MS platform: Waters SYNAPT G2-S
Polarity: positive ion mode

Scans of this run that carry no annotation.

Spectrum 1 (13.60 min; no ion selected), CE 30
strong (>30%): 57.070 89.060 133.086
medium (5-30%): 55.054 59.050 67.055 69.070 71.086 73.047 81.070 83.086 85.101 87.044 91.055 93.070 95.086 105.071 117.091

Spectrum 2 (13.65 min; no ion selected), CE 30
strong (>30%): 57.070 89.060 133.086
medium (5-30%): 55.055 59.050 67.055 69.070 71.086 81.070 83.086 85.101 87.044 91.055 93.070 95.086 105.071 117.091 283.263

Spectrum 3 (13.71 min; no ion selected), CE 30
strong (>30%): 57.070 89.060 133.086
medium (5-30%): 55.055 59.050 67.055 69.070 71.086 81.070 83.086 85.101 87.044 91.055 93.070 95.086 105.071 117.091 283.263

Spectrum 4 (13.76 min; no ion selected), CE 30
strong (>30%): 57.070 71.086 89.060 133.086
medium (5-30%): 55.054 67.055 69.070 81.070 83.086 85.101 87.044 91.055 93.070 95.086 105.071 117.091 283.263 309.280

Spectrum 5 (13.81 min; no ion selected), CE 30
strong (>30%): 57.070 71.086 89.060
medium (5-30%): 55.055 58.066 67.055 69.070 81.070 83.086 85.101 87.044 91.055 93.070 95.086 105.071 133.086 283.263 298.347

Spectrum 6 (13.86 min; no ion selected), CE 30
strong (>30%): 57.070 71.086 89.060
medium (5-30%): 55.054 58.066 67.055 69.070 81.070 83.086 85.101 87.044 91.055 95.086 105.071 133.086 283.263 298.347 550.628

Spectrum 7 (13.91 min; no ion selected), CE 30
strong (>30%): 57.070 71.086
medium (5-30%): 55.055 58.066 69.070 81.070 83.086 85.101 87.045 89.060 91.055 95.086 105.071 133.086 283.262 298.347 299.350 550.628

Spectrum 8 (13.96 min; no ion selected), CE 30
strong (>30%): 57.070 71.086
medium (5-30%): 55.055 58.066 67.055 69.070 81.070 83.086 85.101 87.045 89.060 91.055 95.086 105.071 133.086 283.263 298.347 550.629

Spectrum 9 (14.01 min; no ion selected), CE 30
strong (>30%): 57.070 71.086 89.060
medium (5-30%): 55.055 58.066 67.055 69.070 81.070 83.086 85.101 87.044 91.055 95.086 105.071 133.086 283.263 298.347 550.628

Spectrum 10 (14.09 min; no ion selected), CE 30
strong (>30%): 57.070 71.086 89.060
medium (5-30%): 55.055 58.066 67.055 69.070 81.070 83.086 85.101 87.045 91.055 95.086 105.071 133.086 283.262 298.347 550.628

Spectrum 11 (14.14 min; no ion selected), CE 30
strong (>30%): 57.070 71.086 89.060
medium (5-30%): 55.055 58.066 67.055 69.070 81.070 83.086 85.101 87.044 91.055 95.086 105.071 133.086 283.263 298.347 311.295

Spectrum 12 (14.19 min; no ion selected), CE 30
strong (>30%): 57.070 71.086 89.060
medium (5-30%): 55.055 58.066 67.055 69.070 81.070 83.086 85.101 87.044 95.086 105.071 133.086 283.262 298.347 311.295 550.628

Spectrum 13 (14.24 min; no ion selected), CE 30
strong (>30%): 57.070 71.086 89.060
medium (5-30%): 55.055 58.066 67.055 69.070 73.047 81.070 85.101 87.044 91.056 95.086 105.071 133.086 283.263 298.347 311.295

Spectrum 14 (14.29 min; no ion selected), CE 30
strong (>30%): 57.070 71.086 89.060
medium (5-30%): 55.055 58.066 67.055 69.070 73.047 81.070 83.086 85.101 91.057 95.086 105.071 133.086 283.263 298.347 311.295

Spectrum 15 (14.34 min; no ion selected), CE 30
strong (>30%): 57.070 71.086 89.060
medium (5-30%): 55.055 58.066 67.055 69.070 73.047 81.070 83.086 85.101 91.056 95.086 105.071 133.086 283.263 298.347 311.295

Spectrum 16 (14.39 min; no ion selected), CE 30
strong (>30%): 57.070 71.086 89.060
medium (5-30%): 55.055 58.066 67.055 69.070 73.047 81.070 83.086 85.101 87.045 95.086 105.071 133.086 283.263 298.347 311.295

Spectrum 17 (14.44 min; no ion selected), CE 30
strong (>30%): 57.070 71.086 89.060
medium (5-30%): 55.055 58.066 67.055 69.070 73.047 81.070 83.086 85.101 87.044 95.086 105.071 133.086 283.263 298.347 311.295

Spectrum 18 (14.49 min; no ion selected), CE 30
strong (>30%): 57.070 71.086 89.060
medium (5-30%): 55.055 58.066 67.055 69.070 73.047 81.070 83.086 85.101 87.045 95.086 105.071 133.086 283.262 298.347 311.295

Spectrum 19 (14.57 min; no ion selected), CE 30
strong (>30%): 57.070 71.086 89.059
medium (5-30%): 55.055 58.066 67.055 69.070 73.047 81.070 83.086 85.101 87.044 91.056 95.086 105.070 133.086 298.347 311.295

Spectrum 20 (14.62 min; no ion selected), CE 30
strong (>30%): 57.070 71.086 89.060
medium (5-30%): 55.055 58.066 67.055 69.070 73.047 81.070 83.086 85.101 87.045 91.056 95.086 105.071 133.086 298.347 311.295

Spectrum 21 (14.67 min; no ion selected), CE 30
strong (>30%): 57.070 71.086 89.060
medium (5-30%): 55.055 58.066 67.055 69.070 73.047 81.070 83.086 85.101 87.045 91.056 95.086 105.071 133.086 298.347 311.295

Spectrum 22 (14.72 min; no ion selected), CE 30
strong (>30%): 57.070 71.086 89.060
medium (5-30%): 55.055 58.066 67.055 69.070 73.047 81.070 83.086 85.101 87.045 91.056 95.086 105.071 133.086 298.347 311.295

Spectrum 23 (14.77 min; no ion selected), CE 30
strong (>30%): 57.070 71.086 89.060
medium (5-30%): 55.055 58.066 67.055 69.070 73.047 81.070 83.086 85.101 87.044 91.057 95.086 105.071 133.086 298.347 311.295

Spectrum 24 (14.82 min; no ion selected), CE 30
strong (>30%): 57.070 71.086 73.047 89.060 91.057 95.086
medium (5-30%): 55.055 58.066 67.055 69.070 81.070 83.086 85.101 87.045 105.071 133.086 298.347 311.295

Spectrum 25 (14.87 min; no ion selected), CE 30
strong (>30%): 57.070 71.086 73.047 89.060 95.086
medium (5-30%): 55.055 67.055 69.070 81.070 83.086 85.101 87.044 91.057 105.071 109.102 133.086 147.117 311.295

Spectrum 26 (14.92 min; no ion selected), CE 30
strong (>30%): 57.070 71.086 73.047 85.101 89.060 95.086
medium (5-30%): 55.055 67.055 69.070 81.070 83.086 87.045 91.057 105.071 109.101 133.086 147.117 311.295

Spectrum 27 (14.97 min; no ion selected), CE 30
strong (>30%): 57.070 71.086 73.047 81.070 85.101 89.060 95.086 133.086
medium (5-30%): 55.055 67.055 69.070 83.086 87.044 91.057 93.070 105.071 109.101 311.294

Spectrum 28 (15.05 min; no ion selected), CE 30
strong (>30%): 57.070 67.055 71.086 81.070 85.101 89.060 95.086 133.086
medium (5-30%): 55.055 69.070 73.047 83.086 87.044 91.056 93.070 97.101 105.071 109.101

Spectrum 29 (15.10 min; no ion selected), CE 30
strong (>30%): 57.070 71.086 81.070 85.101 89.060 95.086 105.071 133.086
medium (5-30%): 55.055 67.055 69.070 73.047 83.086 87.045 91.056 93.070 97.101 109.102

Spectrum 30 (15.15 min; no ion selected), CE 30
strong (>30%): 57.070 67.055 71.086 73.047 81.070 85.101 89.060 91.057 95.086 105.071 133.086
medium (5-30%): 55.055 69.070 83.086 87.044 93.070 97.101 109.101
